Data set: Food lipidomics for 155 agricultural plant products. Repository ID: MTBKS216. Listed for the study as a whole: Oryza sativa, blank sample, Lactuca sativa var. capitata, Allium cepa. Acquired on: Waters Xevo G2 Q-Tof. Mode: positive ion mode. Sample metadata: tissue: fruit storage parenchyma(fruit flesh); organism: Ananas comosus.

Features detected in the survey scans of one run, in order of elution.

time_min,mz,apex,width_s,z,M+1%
11.51,137.105,5.2e2,2,-,-
11.51,139.126,4.0e2,5,-,-
11.51,142.123,3.6e2,3,-,-
11.51,261.153,4.0e2,2,-,-
11.51,718.529,3.0e2,1,-,-
11.52,279.159,5.9e2,3,-,-
11.53,301.218,6.6e2,2,-,-
11.53,248.164,3.0e2,2,-,-
11.53,1295.205,6.4e2,4,-,-
11.54,427.370,3.8e2,2,-,-
11.54,251.187,3.3e2,2,-,-
11.55,167.036,4.9e2,3,-,-
11.55,151.121,4.4e2,4,-,-
11.55,714.489,2.8e2,3,-,-
11.56,188.958,9.1e2,8,-,-
11.56,301.226,5.8e2,3,-,-
11.56,427.378,4.9e2,1,-,-
11.56,125.107,6.8e2,4,-,-
11.56,156.108,3.0e2,3,-,-
11.57,129.104,4.9e2,1,-,-
11.57,155.110,4.9e2,2,-,-
11.57,663.604,3.7e2,4,-,-
11.57,199.174,3.2e2,4,-,-
11.57,1323.235,3.1e2,2,-,-
11.57,984.956,2.7e2,2,-,-
11.58,943.902,5.0e2,3,-,-
11.58,128.109,3.6e2,1,-,-
11.58,301.211,4.7e2,2,-,-
11.58,171.137,4.6e2,2,-,-
11.58,114.093,7.2e2,2,-,-
11.59,149.021,1.0e3,2,1,10
11.59,1295.211,4.4e2,2,-,-
11.59,151.119,3.9e2,3,-,-
11.59,338.345,6.0e2,2,-,-
11.59,171.151,5.5e2,2,-,-
11.60,943.891,4.8e2,3,-,-
11.60,692.515,3.6e2,3,-,-
11.60,718.540,3.6e2,2,-,-
11.60,156.137,3.6e2,1,-,-
11.60,155.117,3.3e2,4,-,-
11.60,371.315,3.2e2,1,-,-
11.61,183.150,4.9e2,11,-,-
11.61,279.155,2.8e2,2,-,-
11.61,156.118,4.5e2,2,-,-
11.62,942.918,4.5e2,1,-,-
11.62,338.338,3.2e2,4,-,-
11.62,139.123,4.4e2,9,-,-
11.63,129.102,5.2e2,5,-,-
11.63,279.164,3.3e2,2,-,-
11.63,943.916,8.4e2,2,-,-
11.63,207.160,5.6e2,4,-,-
11.64,114.091,5.9e2,2,-,-
11.64,427.374,6.1e2,4,-,-
11.64,199.169,4.0e2,2,-,-
11.64,147.922,3.3e2,2,-,-
11.65,428.387,5.0e2,1,-,-
11.65,251.185,4.4e2,2,-,-
11.65,118.087,3.2e2,4,-,-
11.65,942.907,2.9e2,2,-,-
11.65,190.950,3.3e2,4,-,-
11.66,111.086,3.8e2,1,-,-
11.66,128.107,5.3e2,1,-,-
11.66,1321.197,2.9e2,5,-,-
11.67,188.958,8.6e2,3,-,-
11.67,139.120,5.1e2,3,-,-
11.68,183.148,6.9e2,3,-,-
11.68,301.216,4.8e2,5,-,-
11.68,199.173,3.3e2,1,-,-
11.68,716.511,3.3e2,2,-,-
11.69,945.277,4.4e2,2,-,-
11.70,155.120,4.1e2,2,-,-
11.70,338.343,3.7e2,4,-,-
11.70,151.118,3.5e2,3,-,-
11.71,301.204,6.5e2,1,-,-
11.71,251.174,4.7e2,3,-,-
11.72,943.755,3.7e2,2,-,-
11.72,156.141,3.6e2,3,-,-
11.72,139.126,3.2e2,5,-,-
11.73,171.147,7.6e2,5,-,-
11.74,167.034,4.1e2,10,-,-
11.74,392.289,6.6e2,1,-,-
11.74,279.156,3.6e2,2,-,-
11.74,103.107,3.5e2,2,-,-
11.75,149.026,7.4e2,2,-,-
11.75,156.139,3.5e2,1,-,-
11.75,946.251,3.3e2,3,-,-
11.75,167.027,3.1e2,1,-,-
11.75,142.123,2.6e2,2,-,-
11.75,198.157,2.7e2,2,-,-
11.75,945.259,9.2e2,2,-,-
11.75,171.133,3.4e2,2,-,-
11.76,128.108,7.4e2,2,-,-
11.76,207.160,4.1e2,2,-,-
11.76,151.122,4.1e2,3,-,-
11.76,392.276,3.9e2,2,-,-
11.76,450.353,3.1e2,1,-,-
11.76,142.119,3.1e2,1,-,-
11.77,171.149,7.5e2,6,-,-
11.77,1243.181,4.3e2,3,-,-
11.78,199.165,4.6e2,1,-,-
11.78,207.157,4.4e2,3,-,-
11.78,169.135,9.4e2,2,-,-
11.78,139.117,3.7e2,3,-,-
11.79,944.768,8.1e2,3,-,-
11.79,129.102,5.7e2,5,-,-
11.79,301.212,5.1e2,2,1,20
11.80,944.266,9.7e2,2,-,-
11.80,943.259,3.1e2,2,-,-
11.81,427.372,6.5e2,4,-,-
11.81,301.221,3.7e2,3,-,-
11.81,171.152,4.8e2,2,-,-
11.81,392.290,4.4e2,3,-,-
11.81,945.252,3.7e2,3,2,119
11.81,125.106,5.5e2,4,-,-
11.82,714.495,5.1e2,1,-,-
11.82,167.033,4.1e2,3,-,-
11.82,139.123,4.6e2,3,-,-
11.83,111.090,1.0e3,1,-,-
11.83,129.101,4.8e2,2,-,-
11.83,217.106,2.8e2,1,-,-
11.84,1245.197,3.9e2,2,-,-
11.84,118.084,2.9e2,3,-,-
11.84,171.149,6.1e2,2,-,-
11.84,125.108,6.1e2,3,-,-
11.85,893.537,6.4e2,2,-,-
11.85,142.124,3.2e2,2,-,-
11.85,151.127,2.8e2,2,-,-
11.85,167.037,4.3e2,2,-,-
11.85,128.107,3.6e2,3,-,-
11.86,945.262,5.0e2,3,-,-
11.87,1455.337,4.2e2,2,-,-
11.87,139.120,3.9e2,8,-,-
11.87,251.184,2.9e2,2,-,-
11.88,155.121,3.4e2,6,-,-
11.88,982.913,3.2e2,3,-,-
11.88,1456.351,3.1e2,2,-,-
11.89,139.125,5.8e2,4,-,-
11.89,871.559,4.7e2,3,-,-
11.89,151.122,4.3e2,1,-,-
11.90,392.279,4.9e2,3,-,-
11.90,409.376,4.5e2,2,-,-
11.90,982.948,2.9e2,2,-,-
11.91,169.134,1.0e3,8,-,-
11.91,114.092,5.3e2,3,-,-
11.91,125.106,4.6e2,2,-,-
11.91,209.085,3.0e2,1,-,-
11.92,199.171,2.7e2,2,-,-
11.92,1008.952,5.8e2,6,1,87
11.92,207.157,3.1e2,4,-,-
11.93,983.955,2.9e2,3,-,-
11.93,251.189,2.7e2,2,-,-
11.93,450.355,4.5e2,4,-,-
11.93,1298.218,4.1e2,2,-,-
11.93,944.771,3.8e2,4,-,-
11.93,392.287,6.5e2,4,-,-
11.93,983.928,5.9e2,2,-,-
11.93,235.165,2.8e2,1,-,-
11.94,111.092,8.4e2,10,-,-
11.94,149.020,6.4e2,3,-,-
11.94,241.198,3.1e2,2,-,-
11.94,1245.210,2.7e2,1,-,-
11.94,692.515,3.9e2,2,-,-
11.95,301.215,6.8e2,1,-,-
11.95,102.093,5.5e2,2,-,-
11.95,690.501,2.7e2,4,-,-
11.96,151.124,4.4e2,4,-,-
11.96,199.167,3.9e2,2,-,-
11.96,128.106,3.8e2,4,-,-
11.97,113.070,2.8e2,2,-,-
11.97,125.103,2.8e2,1,-,-
11.97,1008.974,4.1e2,2,-,-
11.98,169.134,9.9e2,4,-,-
11.98,982.946,5.0e2,1,-,-
11.98,279.159,4.5e2,3,-,-
11.98,871.576,8.0e2,2,1,14
11.98,183.146,6.3e2,3,-,-
11.99,207.159,4.1e2,4,-,-
11.99,155.118,4.0e2,1,-,-
11.99,137.104,3.4e2,2,-,-
12.00,1244.193,3.9e2,4,-,-
12.00,183.149,3.7e2,4,-,-
12.00,338.341,3.1e2,2,-,-
12.00,199.174,3.0e2,3,-,-
12.00,931.916,4.0e2,1,-,-
12.00,692.516,3.7e2,2,-,-
12.01,149.024,9.8e2,5,-,-
12.01,125.110,4.5e2,3,-,-
12.01,129.103,4.5e2,11,-,-
12.01,139.124,5.4e2,4,-,-
12.01,128.110,4.0e2,1,-,-
12.02,171.152,4.6e2,8,-,-
12.02,130.121,2.6e2,2,-,-
12.04,114.087,3.7e2,2,-,-
12.04,142.125,2.7e2,4,-,-
12.04,718.526,2.7e2,3,-,-
12.04,125.108,4.9e2,3,-,-
12.05,183.144,4.1e2,1,-,-
12.06,301.213,4.8e2,4,-,-
12.06,427.384,4.7e2,1,-,-
12.06,450.359,4.2e2,1,-,-
